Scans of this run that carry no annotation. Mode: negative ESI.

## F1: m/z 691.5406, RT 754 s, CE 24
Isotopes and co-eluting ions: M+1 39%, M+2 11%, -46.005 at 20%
80.069,38
92.048,41
92.074,46
174.106,41
215.110,43
216.774,41
233.192,45
499.366,44
645.534,100
646.542,57
647.195,47

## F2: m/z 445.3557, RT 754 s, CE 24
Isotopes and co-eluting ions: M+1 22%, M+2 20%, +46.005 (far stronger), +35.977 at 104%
61.987,41
71.039,17
92.073,23
325.184,35
436.447,22
445.354,100

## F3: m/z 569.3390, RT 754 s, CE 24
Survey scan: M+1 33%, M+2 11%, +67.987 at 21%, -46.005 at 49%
61.987,40
77.884,30
121.029,44
391.236,100
450.010,41

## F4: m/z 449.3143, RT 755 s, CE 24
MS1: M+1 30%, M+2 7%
61.987,100
81.962,56
92.076,60
120.902,66
269.034,69
270.184,68
290.358,66
313.765,65
447.129,72

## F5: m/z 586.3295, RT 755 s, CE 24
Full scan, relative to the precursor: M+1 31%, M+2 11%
61.987,100
92.077,13
255.233,19
351.305,11

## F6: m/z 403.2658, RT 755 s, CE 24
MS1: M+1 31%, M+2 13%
61.987,31
269.035,19
270.036,19
403.266,100

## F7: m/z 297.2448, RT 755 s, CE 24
54.967,14
61.987,20
121.028,22
129.012,16
183.012,32
295.138,21
297.243,100

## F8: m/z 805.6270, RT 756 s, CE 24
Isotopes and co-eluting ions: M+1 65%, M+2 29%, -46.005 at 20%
92.073,17
140.139,15
255.235,17
281.249,17
300.123,15
354.390,16
627.522,100
628.519,37
759.617,41
760.616,29

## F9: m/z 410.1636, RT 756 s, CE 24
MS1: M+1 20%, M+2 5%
61.987,12
64.961,7
69.100,6
77.934,5
265.293,6
325.185,100
326.188,23
391.230,9
402.936,7

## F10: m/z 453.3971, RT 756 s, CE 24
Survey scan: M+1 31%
61.987,35
65.027,14
83.049,100
92.072,39
107.139,17
121.028,28
128.108,25
261.166,20

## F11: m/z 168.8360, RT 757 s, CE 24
57.974,4
59.012,16
61.987,47
82.028,4
83.024,54
125.096,5
168.836,100

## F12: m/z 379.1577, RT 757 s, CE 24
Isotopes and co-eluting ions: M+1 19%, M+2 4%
61.987,11
92.019,8
128.120,8
202.798,7
297.155,21
311.170,100
312.173,22

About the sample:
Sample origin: Homo sapiens
Instrument: Thermo Q Exactive Orbitrap
Study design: Untargeted lipidomics of three human cell types (THP1, K562 and mobilized peripheral blood CD34+ cells) at baseline, focusing on phospholipids relevant to endosomal antiviral immunity. The design compares cell types, each with three replicates, in both ionisation polarities.
Strain: K562
Material: cultured cells
Genotype: IFITM3 overexpression
Run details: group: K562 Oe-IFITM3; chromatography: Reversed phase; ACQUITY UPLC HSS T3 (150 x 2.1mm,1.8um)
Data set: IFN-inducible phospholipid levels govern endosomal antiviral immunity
